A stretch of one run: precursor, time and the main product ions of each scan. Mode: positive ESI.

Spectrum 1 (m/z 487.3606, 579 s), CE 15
158.965=36 | 162.016=72 | 346.825=33 | 351.158=42 | 353.415=48 | 364.281=46 | 391.382=64 | 443.678=53 | 457.295=37 | 487.354=100

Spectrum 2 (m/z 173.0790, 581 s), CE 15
114.121=67 | 122.103=100 | 130.064=54 | 133.132=50 | 136.016=46 | 137.169=91 | 147.034=70 | 158.894=80 | 159.049=80 | 162.873=80

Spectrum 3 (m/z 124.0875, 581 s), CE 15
107.061=31 | 114.155=21 | 120.491=22 | 124.090=100

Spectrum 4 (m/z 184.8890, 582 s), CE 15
125.044=89 | 128.048=51 | 128.064=57 | 130.062=41 | 132.081=41 | 143.060=41 | 144.150=73 | 147.091=68 | 166.085=100 | 172.115=43

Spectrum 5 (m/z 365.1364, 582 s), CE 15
183.094=25 | 238.887=49 | 239.025=30 | 241.799=45 | 252.139=28 | 254.924=100 | 275.127=25 | 285.759=24 | 347.193=41 | 365.137=54

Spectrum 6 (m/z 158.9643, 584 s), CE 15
105.046=100 | 115.055=83 | 135.077=47 | 143.074=47

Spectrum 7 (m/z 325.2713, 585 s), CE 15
112.844=10 | 114.055=9 | 123.138=6 | 135.149=7 | 191.151=8 | 221.117=6 | 247.810=6 | 293.301=8 | 316.066=7 | 325.273=100

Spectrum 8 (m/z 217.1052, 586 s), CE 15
108.083=38 | 116.051=36 | 128.063=34 | 143.072=100 | 150.037=50 | 164.008=40 | 174.117=57 | 197.218=57 | 200.147=40 | 205.871=69

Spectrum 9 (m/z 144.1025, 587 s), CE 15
103.955=100 | 106.063=86 | 130.915=68 | 132.083=100 | 144.104=100

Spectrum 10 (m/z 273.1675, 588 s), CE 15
109.074=79 | 153.067=59 | 156.091=100 | 157.104=52 | 175.058=83 | 180.082=76 | 191.112=93 | 192.188=59 | 218.116=72 | 260.110=55

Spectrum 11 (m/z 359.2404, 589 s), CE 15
110.882=8 | 150.137=6 | 154.026=9 | 206.241=10 | 227.877=7 | 245.255=11 | 285.849=8 | 290.933=10 | 346.936=6 | 359.241=100

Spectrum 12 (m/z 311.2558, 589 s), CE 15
109.872=23 | 132.075=26 | 132.982=57 | 161.098=45 | 175.087=35 | 177.122=23 | 181.863=32 | 227.198=28 | 293.047=28 | 311.252=100

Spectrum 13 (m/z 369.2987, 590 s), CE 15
103.984=5 | 175.036=6 | 252.164=6 | 269.080=6 | 277.129=6 | 289.355=5 | 292.924=6 | 300.233=8 | 301.215=6 | 369.298=100

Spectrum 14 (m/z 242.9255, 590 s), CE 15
124.085=96 | 132.074=29 | 133.053=31 | 146.099=35 | 160.078=41 | 162.091=100 | 168.079=37 | 194.959=39 | 230.096=61 | 234.141=35

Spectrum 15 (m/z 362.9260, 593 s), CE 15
118.970=55 | 184.889=79 | 203.053=87 | 221.088=92 | 234.057=100 | 242.095=42 | 304.856=66

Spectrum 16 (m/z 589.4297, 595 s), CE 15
133.015=10 | 171.102=17 | 184.888=50 | 222.909=11 | 250.884=10 | 388.855=11 | 397.240=10 | 399.055=13 | 523.209=14 | 589.430=100

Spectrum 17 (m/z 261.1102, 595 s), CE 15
162.092=41 | 174.128=54 | 202.077=100 | 207.095=64 | 221.162=90 | 221.181=36 | 224.091=59 | 261.108=57

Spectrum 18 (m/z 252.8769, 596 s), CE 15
145.078=89 | 184.891=67 | 185.105=64 | 186.076=78 | 199.135=100 | 214.100=44 | 220.140=42 | 235.124=72

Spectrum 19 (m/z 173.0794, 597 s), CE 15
116.049=51 | 127.057=62 | 131.917=100 | 134.080=49 | 135.071=83 | 142.104=100 | 144.082=98 | 160.098=62 | 163.107=60 | 169.803=55

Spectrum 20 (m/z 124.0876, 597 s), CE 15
107.064=15 | 119.220=14 | 120.493=22 | 124.089=100

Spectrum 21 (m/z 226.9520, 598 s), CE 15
105.071=70 | 134.097=100 | 144.083=61 | 148.082=30 | 173.091=44 | 189.129=57 | 195.065=41 | 211.097=48 | 212.242=70 | 214.118=64

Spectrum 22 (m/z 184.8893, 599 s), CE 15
104.091=100 | 115.056=100 | 128.063=66 | 130.067=59 | 141.054=62 | 173.092=69

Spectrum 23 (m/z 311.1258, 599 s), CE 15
156.073=77 | 184.890=36 | 196.022=100 | 199.086=69 | 230.112=85 | 254.128=51 | 265.135=82 | 270.191=49

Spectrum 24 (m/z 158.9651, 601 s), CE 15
116.050=100 | 126.993=54 | 133.099=65 | 156.083=87

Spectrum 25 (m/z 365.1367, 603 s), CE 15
112.079=21 | 184.888=20 | 195.066=21 | 217.081=31 | 227.035=33 | 240.233=29 | 268.151=31 | 301.211=95 | 350.336=21 | 365.134=100

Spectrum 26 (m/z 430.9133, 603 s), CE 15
158.962=100 | 168.813=23 | 185.886=19 | 245.151=65 | 288.233=21 | 325.005=21 | 346.820=43 | 363.174=26

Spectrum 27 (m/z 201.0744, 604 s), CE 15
105.072=59 | 123.091=44 | 158.095=100 | 164.118=76 | 186.123=58

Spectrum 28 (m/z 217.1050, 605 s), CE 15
136.917=96 | 149.153=57 | 151.858=59 | 162.098=96 | 171.172=57 | 178.982=70 | 188.790=100 | 197.204=64 | 205.877=51 | 217.109=64

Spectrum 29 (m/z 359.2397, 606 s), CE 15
119.087=5 | 135.093=7 | 185.055=5 | 236.266=8 | 257.862=5 | 300.118=9 | 315.785=5 | 341.992=5 | 353.903=5 | 359.239=100

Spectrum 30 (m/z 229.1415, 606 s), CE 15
148.088=100 | 159.101=33 | 160.084=22 | 162.105=40 | 167.076=32 | 185.106=25 | 187.125=41 | 195.811=24 | 204.978=81 | 216.270=68

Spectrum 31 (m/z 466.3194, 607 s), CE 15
170.097=48 | 180.105=72 | 183.089=89 | 207.008=100 | 210.093=78 | 242.957=85 | 302.236=48 | 329.247=81 | 355.072=78 | 379.327=46

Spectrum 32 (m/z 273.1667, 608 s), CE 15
132.167=27 | 137.074=37 | 167.919=27 | 184.109=24 | 193.115=24 | 196.846=20 | 206.032=24 | 249.989=32 | 253.215=29 | 273.167=100

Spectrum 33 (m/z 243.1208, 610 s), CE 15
107.061=100 | 124.085=90 | 124.090=70 | 160.086=54 | 172.112=59 | 176.105=85 | 187.133=90 | 201.123=80 | 202.120=54 | 226.256=73

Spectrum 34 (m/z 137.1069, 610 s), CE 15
120.080=100

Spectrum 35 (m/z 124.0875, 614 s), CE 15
107.061=22 | 122.209=25 | 124.089=100

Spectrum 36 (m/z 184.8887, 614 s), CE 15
119.061=29 | 127.041=41 | 131.083=29 | 132.079=36 | 141.070=43 | 157.076=37 | 167.047=59 | 170.075=65 | 170.098=35 | 171.103=100

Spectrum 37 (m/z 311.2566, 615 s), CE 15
172.157=31 | 184.894=80 | 190.097=80 | 205.071=33 | 210.103=47 | 229.148=62 | 239.116=49 | 241.879=40 | 293.919=100

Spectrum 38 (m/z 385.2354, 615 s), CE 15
180.900=31 | 184.892=100 | 252.086=58 | 280.256=51 | 304.890=45 | 324.155=35 | 341.198=33 | 346.883=35 | 347.790=29 | 353.024=53

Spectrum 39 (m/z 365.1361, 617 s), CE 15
128.951=97 | 132.961=100 | 144.910=100 | 217.025=77 | 266.803=77 | 272.030=84 | 332.105=74 | 337.080=74 | 362.866=64 | 365.134=84

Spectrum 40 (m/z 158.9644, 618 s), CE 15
142.042=42 | 143.075=44 | 145.075=100 | 157.092=44

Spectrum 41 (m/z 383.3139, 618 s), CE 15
141.072=44 | 246.075=80 | 247.131=50 | 258.895=50 | 298.168=40 | 315.192=40 | 318.039=52 | 320.777=64 | 325.156=72 | 383.312=100

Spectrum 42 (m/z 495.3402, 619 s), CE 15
156.083=13 | 184.893=26 | 224.027=25 | 224.032=13 | 374.236=14 | 408.890=13 | 425.234=17 | 431.257=14 | 454.409=14 | 495.338=100

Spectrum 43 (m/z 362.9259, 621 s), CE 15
233.987=100 | 296.757=48 | 308.110=59 | 320.232=97

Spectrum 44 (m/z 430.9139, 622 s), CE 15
158.061=36 | 158.965=34 | 160.973=68 | 191.034=34 | 225.031=50 | 226.989=100 | 297.136=41 | 303.160=48 | 311.296=50 | 384.948=55

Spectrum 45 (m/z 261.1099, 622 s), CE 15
118.066=43 | 147.054=66 | 150.095=80 | 151.123=54 | 163.136=100 | 178.074=83 | 178.125=37 | 188.106=46 | 233.209=59

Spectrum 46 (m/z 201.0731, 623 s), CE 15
141.068=62 | 157.070=70 | 173.108=62 | 176.123=100 | 187.109=68

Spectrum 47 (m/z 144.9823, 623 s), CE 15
116.063=46 | 117.057=41 | 122.014=84 | 131.059=41 | 131.069=100

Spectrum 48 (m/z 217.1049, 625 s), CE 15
108.089=100 | 115.084=68 | 122.099=71 | 131.063=59 | 131.074=59 | 161.017=63 | 165.203=56 | 168.808=100 | 190.036=63 | 197.110=61

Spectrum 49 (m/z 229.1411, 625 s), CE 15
102.045=52 | 131.063=52 | 132.077=87 | 144.079=100 | 162.110=65 | 163.074=70 | 173.074=50 | 186.099=78 | 188.123=52 | 203.152=61

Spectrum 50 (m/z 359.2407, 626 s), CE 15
119.070=8 | 233.115=7 | 281.699=10 | 290.203=6 | 341.061=3 | 343.145=4 | 347.013=4 | 359.241=100

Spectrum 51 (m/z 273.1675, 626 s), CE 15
118.066=19 | 134.097=18 | 135.093=17 | 177.150=12 | 230.138=15 | 264.986=14 | 273.165=100

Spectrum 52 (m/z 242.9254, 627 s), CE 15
117.071=61 | 118.158=80 | 156.079=100 | 160.087=50 | 162.106=70 | 175.127=66 | 184.116=70 | 184.890=45 | 198.131=48 | 219.094=55

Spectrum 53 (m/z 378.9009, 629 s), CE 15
227.105=100 | 245.810=69 | 258.153=51 | 274.008=43 | 293.851=57 | 303.358=43 | 326.088=80 | 328.842=43 | 344.218=45 | 360.882=59

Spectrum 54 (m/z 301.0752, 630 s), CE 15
100.124=100 | 101.024=91 | 120.940=80 | 132.099=88 | 137.119=68 | 182.092=64 | 207.102=60

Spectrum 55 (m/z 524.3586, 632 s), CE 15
182.899=9 | 184.891=30 | 252.875=22 | 253.242=6 | 262.108=9 | 389.111=7 | 393.763=12 | 446.322=13 | 517.594=15 | 524.356=100

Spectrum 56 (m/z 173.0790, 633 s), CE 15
101.085=40 | 107.077=38 | 120.082=73 | 127.053=40 | 131.073=100 | 137.055=47 | 140.922=47 | 144.080=76 | 146.071=42 | 164.041=49

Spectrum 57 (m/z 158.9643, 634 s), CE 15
116.057=85 | 117.047=100

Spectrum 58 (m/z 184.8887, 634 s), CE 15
126.092=78 | 128.066=100 | 140.091=49 | 156.082=51 | 161.092=59 | 180.084=46 | 182.096=84 | 183.088=49

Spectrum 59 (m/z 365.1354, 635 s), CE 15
175.034=33 | 230.233=33 | 242.179=33 | 283.215=72 | 297.147=39 | 303.002=30 | 312.881=100 | 360.680=37 | 365.137=96

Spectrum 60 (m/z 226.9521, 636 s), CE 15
114.965=76 | 136.176=100 | 145.067=66 | 148.088=74 | 170.099=72 | 173.843=74 | 176.928=70 | 189.024=86 | 203.913=74 | 212.086=64

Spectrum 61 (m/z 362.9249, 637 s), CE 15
162.998=55 | 219.140=71 | 227.029=63 | 230.289=75 | 238.158=75 | 260.197=100 | 267.779=63 | 288.905=53 | 316.154=86 | 325.278=96

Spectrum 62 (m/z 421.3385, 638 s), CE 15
184.889=100 | 274.748=60 | 284.067=44 | 289.102=42 | 321.136=63 | 333.203=62 | 341.269=52 | 390.711=60 | 409.261=58 | 421.336=81

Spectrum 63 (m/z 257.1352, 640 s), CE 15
146.080=63 | 160.087=90 | 160.095=100 | 161.071=54 | 169.074=57 | 172.904=94 | 179.116=84 | 195.105=75 | 240.269=78 | 257.135=97

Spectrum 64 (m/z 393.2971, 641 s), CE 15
189.822=26 | 259.092=44 | 287.777=36 | 311.919=19 | 321.389=18 | 324.805=18 | 350.360=18 | 374.844=18 | 381.722=21 | 393.298=100

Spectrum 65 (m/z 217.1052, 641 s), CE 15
120.050=58 | 127.057=61 | 138.142=68 | 172.086=74 | 175.084=74 | 182.064=71 | 200.144=82 | 202.110=100 | 213.915=84 | 217.109=76

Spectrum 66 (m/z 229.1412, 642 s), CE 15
118.065=42 | 139.055=54 | 149.088=39 | 151.123=35 | 155.072=37 | 174.125=33 | 205.150=37 | 212.068=32 | 214.121=47 | 229.137=100

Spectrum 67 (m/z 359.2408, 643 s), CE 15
106.040=5 | 158.964=3 | 207.077=5 | 221.091=3 | 231.122=4 | 274.978=3 | 294.159=6 | 337.797=7 | 359.240=100

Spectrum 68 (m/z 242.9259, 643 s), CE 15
146.097=100 | 151.119=50 | 170.072=54 | 184.110=64 | 213.107=57 | 228.102=50

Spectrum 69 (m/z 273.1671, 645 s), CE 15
173.017=41 | 175.125=14 | 179.920=14 | 181.090=14 | 199.816=19 | 202.210=14 | 217.109=19 | 239.745=23 | 258.095=25 | 273.170=100

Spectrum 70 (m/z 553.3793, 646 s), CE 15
259.931=6 | 298.775=13 | 399.185=9 | 407.739=7 | 429.492=17 | 487.258=9 | 500.181=9 | 546.350=11 | 553.371=33 | 553.381=100

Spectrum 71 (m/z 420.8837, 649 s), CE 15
150.978=42 | 158.966=100 | 163.113=30 | 218.839=38 | 252.875=51 | 271.018=42 | 322.148=49

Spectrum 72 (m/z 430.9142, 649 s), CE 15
176.026=37 | 186.076=46 | 243.062=46 | 250.953=51 | 294.148=49 | 314.796=100 | 393.297=41

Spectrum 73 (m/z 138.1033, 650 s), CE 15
118.923=100

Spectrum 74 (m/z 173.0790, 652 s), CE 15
102.898=61 | 107.983=63 | 118.065=63 | 121.904=89 | 130.067=61 | 144.082=100 | 152.928=59 | 158.102=65 | 166.882=91 | 169.894=70

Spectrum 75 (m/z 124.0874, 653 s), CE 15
119.839=85 | 124.084=100

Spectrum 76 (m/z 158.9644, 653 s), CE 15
107.060=83 | 107.075=100 | 115.053=52 | 121.079=48 | 135.093=69 | 142.060=52 | 147.068=55 | 147.091=71 | 157.089=65

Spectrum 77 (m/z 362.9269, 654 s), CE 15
205.784=81 | 214.009=67 | 253.185=40 | 319.137=37 | 325.960=35 | 339.943=100 | 348.252=33

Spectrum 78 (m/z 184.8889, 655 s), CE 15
147.095=100 | 169.083=53 | 172.089=64 | 172.112=44

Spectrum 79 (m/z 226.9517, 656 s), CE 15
112.960=32 | 134.060=100 | 135.039=40 | 140.841=28 | 146.094=46 | 184.092=30 | 188.064=72 | 207.792=34 | 215.815=32 | 222.005=62

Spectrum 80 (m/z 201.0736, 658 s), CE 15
117.060=100 | 119.068=75 | 122.072=47 | 145.074=91 | 148.112=47 | 159.117=81

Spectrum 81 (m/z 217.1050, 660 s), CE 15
105.072=90 | 123.091=94 | 128.050=77 | 134.013=60 | 137.100=60 | 144.999=60 | 163.115=63 | 173.108=73 | 195.210=60 | 201.896=100

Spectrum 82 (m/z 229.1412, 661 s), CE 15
110.012=56 | 125.068=63 | 131.088=92 | 148.084=94 | 173.094=52 | 175.108=59 | 176.084=47 | 176.166=47 | 203.980=82 | 229.145=100

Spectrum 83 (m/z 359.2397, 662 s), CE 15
166.083=11 | 191.918=8 | 249.269=5 | 279.922=8 | 300.205=6 | 328.297=4 | 329.779=5 | 342.792=7 | 344.288=4 | 359.240=100

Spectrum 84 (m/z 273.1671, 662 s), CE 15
131.063=81 | 131.076=100 | 151.062=67 | 184.968=75 | 200.104=67 | 214.119=72 | 232.212=83 | 243.146=72 | 273.163=65 | 273.170=67

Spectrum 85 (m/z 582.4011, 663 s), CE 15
106.951=10 | 184.889=41 | 202.934=9 | 252.878=13 | 310.916=10 | 319.849=8 | 448.855=9 | 483.233=13 | 557.287=19 | 582.401=100

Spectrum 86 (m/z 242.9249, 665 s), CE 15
112.913=42 | 124.085=71 | 129.054=84 | 147.081=100 | 163.101=63 | 165.117=39 | 186.094=55 | 187.123=61 | 190.991=50 | 230.928=68

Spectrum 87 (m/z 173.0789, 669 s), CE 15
120.015=66 | 121.089=82 | 132.121=61 | 140.099=52 | 143.045=66 | 143.072=59 | 144.080=55 | 158.096=59 | 167.159=100 | 170.901=89

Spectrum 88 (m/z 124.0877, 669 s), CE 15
107.060=60 | 124.089=100

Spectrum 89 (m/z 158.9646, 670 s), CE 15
105.041=56 | 130.080=59 | 145.073=100 | 154.133=52 | 156.077=77

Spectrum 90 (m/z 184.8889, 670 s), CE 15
107.062=48 | 121.077=36 | 146.068=38 | 152.073=100 | 158.096=76 | 174.114=50

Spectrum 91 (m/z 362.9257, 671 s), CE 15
155.089=98 | 158.966=90 | 223.026=60 | 250.183=35 | 263.835=40 | 264.197=45 | 307.175=35 | 326.847=100

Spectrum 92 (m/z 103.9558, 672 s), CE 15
100.574=83 | 101.408=83 | 101.647=100

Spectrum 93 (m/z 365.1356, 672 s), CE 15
201.092=46 | 209.076=38 | 222.904=71 | 258.782=42 | 267.136=38 | 295.312=48 | 300.176=100 | 310.031=71 | 341.123=38 | 365.135=98

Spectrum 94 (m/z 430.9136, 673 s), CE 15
158.964=81 | 175.035=73 | 215.997=54 | 230.108=38 | 258.906=65 | 273.163=38 | 311.296=54 | 354.155=48 | 420.833=100 | 425.706=41

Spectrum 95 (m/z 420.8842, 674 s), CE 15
158.963=54 | 184.888=100 | 201.861=42 | 213.112=29 | 311.092=22 | 320.154=28 | 321.147=36 | 359.073=31

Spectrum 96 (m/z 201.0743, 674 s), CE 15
161.876=79 | 183.089=96 | 186.103=100 | 188.139=79

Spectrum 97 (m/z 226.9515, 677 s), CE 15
149.070=37 | 158.068=57 | 158.096=41 | 169.075=41 | 171.103=54 | 184.097=100 | 188.120=36 | 189.114=36 | 210.091=79 | 214.095=36

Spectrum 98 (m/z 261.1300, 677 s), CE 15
120.079=54 | 131.073=68 | 132.081=100 | 138.091=82 | 161.991=54 | 202.137=71 | 246.179=54 | 261.131=54

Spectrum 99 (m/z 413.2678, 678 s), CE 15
184.886=54 | 192.062=100

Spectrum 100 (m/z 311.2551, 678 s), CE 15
175.035=53 | 184.983=56 | 216.142=88 | 224.096=69 | 235.098=62 | 247.006=47 | 269.264=100 | 296.323=47

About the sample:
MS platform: Waters SYNAPT G2-S
